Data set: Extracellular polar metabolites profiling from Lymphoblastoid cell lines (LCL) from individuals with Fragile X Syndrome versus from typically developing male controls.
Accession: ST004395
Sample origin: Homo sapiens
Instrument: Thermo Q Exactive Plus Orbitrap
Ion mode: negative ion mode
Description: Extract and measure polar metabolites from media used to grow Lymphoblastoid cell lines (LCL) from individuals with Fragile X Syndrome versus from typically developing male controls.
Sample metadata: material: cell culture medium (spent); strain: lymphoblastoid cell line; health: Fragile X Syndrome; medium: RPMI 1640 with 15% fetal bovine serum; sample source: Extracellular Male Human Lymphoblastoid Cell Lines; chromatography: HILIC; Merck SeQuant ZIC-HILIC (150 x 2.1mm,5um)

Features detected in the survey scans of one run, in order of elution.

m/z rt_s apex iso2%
260.079 348 4.8e4 -
228.100 348 4.5e4 -
283.069 348 1.5e5 -
243.955 350 7.1e4 -
269.051 350 5.8e4 -
77.968 351 8.3e4 -
178.072 351 7.2e4 -
335.002 351 5.2e4 -
339.095 351 4.4e4 -
233.104 351 4.3e4 -
116.070 352 3.0e5 -
333.006 352 9.1e4 -
484.031 352 4.7e4 -
295.055 354 1.3e5 -
169.097 354 9.7e4 -
112.014 354 5.9e4 -
128.014 354 5.2e4 -
349.126 354 5.0e4 -
201.089 354 4.8e4 -
301.042 354 7.7e4 -
302.001 355 2.1e5 -
101.060 355 1.8e5 -
190.009 355 1.2e5 -
226.952 355 9.5e4 -
150.038 355 8.3e4 -
136.998 355 6.9e4 -
354.107 355 6.7e4 -
181.954 355 6.0e4 -
230.012 355 5.4e4 -
276.016 355 4.8e4 -
231.006 355 4.8e4 -
135.944 355 4.3e4 -
239.059 357 2.4e5 -
88.996 357 1.1e5 -
176.071 357 8.4e4 -
299.068 357 8.4e4 -
74.992 357 4.7e4 -
229.007 357 9.8e4 -
176.001 358 2.6e5 -
116.034 358 1.1e5 -
136.014 358 8.5e4 -
117.054 358 5.8e4 -
142.050 358 4.7e4 -
275.928 358 4.2e4 -
225.064 360 1.1e5 -
209.968 360 8.6e4 -
135.894 360 5.9e4 -
231.023 360 5.4e4 -
274.074 360 4.4e4 -
178.050 360 4.1e4 -
233.021 360 8.8e4 -
190.043 361 3.8e5 -
156.894 361 7.3e4 -
219.175 361 5.8e4 -
159.893 361 5.7e4 -
245.971 361 8.6e4 -
119.034 362 2.4e5 -
117.019 362 1.8e5 -
99.007 362 1.2e5 -
180.989 362 9.5e4 -
144.044 362 6.2e4 -
129.018 364 2.3e5 -
174.016 364 9.2e4 -
197.045 364 4.9e4 -
108.933 364 4.4e4 -
218.981 364 4.3e4 -
288.966 364 3.3e5 -
90.932 365 2.6e5 -
102.055 365 2.2e5 -
107.037 365 1.7e5 -
94.028 365 1.4e5 -
184.954 365 1.2e5 -
93.044 365 9.2e4 -
217.072 365 8.1e4 -
141.029 365 7.4e4 -
137.071 365 6.8e4 -
122.024 365 5.9e4 -
191.044 365 5.8e4 -
203.067 365 5.0e4 -
102.018 365 4.4e4 -
244.986 366 4.2e4 -
89.032 367 1.0e5 -
136.998 367 6.6e4 -
145.061 367 6.3e4 -
167.057 367 5.7e4 -
84.044 367 5.2e4 -
178.902 368 3.1e5 -
114.018 368 2.5e5 -
117.020 368 2.4e5 -
94.003 368 2.2e5 -
240.871 368 2.1e5 -
196.062 368 1.8e5 -
160.062 368 1.6e5 -
139.050 368 1.6e5 -
138.030 368 1.5e5 -
158.035 368 1.3e5 -
256.094 368 1.1e5 -
158.054 368 9.5e4 -
115.014 368 9.4e4 -
170.046 368 9.3e4 -
74.992 368 9.3e4 -
137.046 368 8.8e4 -
84.019 368 7.6e4 -
79.029 368 7.2e4 -
95.060 368 7.1e4 -
126.030 368 6.9e4 -
97.003 368 6.7e4 -
246.972 368 6.3e4 -
115.050 368 6.2e4 -
155.045 368 5.7e4 -
96.044 368 5.5e4 -
84.027 368 5.5e4 -
205.108 368 5.3e4 -
146.024 368 5.0e4 -
127.014 368 4.7e4 -
186.041 368 4.2e4 -
110.035 370 4.0e5 -
93.008 370 3.8e5 -
137.035 370 3.4e5 -
116.024 370 2.9e5 -
225.089 370 2.8e5 -
161.046 370 2.8e5 -
125.034 370 2.7e5 -
158.046 370 2.7e5 -
184.062 370 2.7e5 -
156.056 370 2.5e5 -
123.019 370 2.0e5 -
164.046 370 1.9e5 -
228.089 370 1.9e5 -
203.093 370 1.8e5 -
146.054 370 1.8e5 -
89.013 370 1.8e5 -
147.030 370 1.7e5 -
135.055 370 1.7e5 -
230.104 370 1.6e5 -
135.066 370 1.6e5 -
164.082 370 1.6e5 -
191.057 370 1.5e5 -
141.066 370 1.5e5 -
155.035 370 1.5e5 -
104.024 370 1.5e5 -
178.061 370 1.5e5 -
213.078 370 1.4e5 -
151.050 370 1.4e5 -
140.045 370 1.4e5 -
193.072 370 1.4e5 -
203.057 370 1.3e5 -
241.084 370 1.3e5 -
76.003 370 1.3e5 -
159.030 370 1.3e5 -
143.035 370 1.3e5 -
142.040 370 1.2e5 -
176.057 370 1.2e5 -
148.062 370 1.2e5 -
188.093 370 1.2e5 -
135.019 370 1.2e5 -
172.051 370 1.1e5 -
176.082 370 1.1e5 -
162.030 370 1.1e5 -
218.068 370 1.1e5 -
98.035 370 1.0e5 -
185.046 370 1.0e5 -
127.050 370 1.0e5 -
199.062 370 1.0e5 -
122.071 370 1.0e5 -
176.046 370 9.5e4 -
94.040 370 9.4e4 -
197.082 370 9.2e4 -
149.035 370 8.9e4 -
165.040 370 8.9e4 -
215.093 370 8.2e4 -
212.057 370 8.1e4 -
154.086 370 8.0e4 -
220.083 370 8.0e4 -
154.061 370 7.9e4 -
117.045 370 7.8e4 -
180.077 370 7.8e4 -
172.070 370 7.8e4 -
119.043 370 7.7e4 -
201.089 370 7.6e4 -
187.081 370 7.5e4 -
227.068 370 7.4e4 -
144.019 370 7.3e4 -
164.065 370 7.1e4 -
219.088 370 6.7e4 -
149.054 370 6.6e4 -
108.044 370 6.6e4 -
174.041 370 6.5e4 -
190.061 370 6.4e4 -
149.082 370 6.3e4 -
160.070 370 6.2e4 -
197.057 370 5.8e4 -
235.074 370 5.7e4 -
248.582 370 5.7e4 -
186.066 370 5.6e4 -
199.098 370 5.5e4 -
151.070 370 5.4e4 -
225.024 370 5.3e4 -
259.095 370 5.1e4 -
189.089 370 5.1e4 -
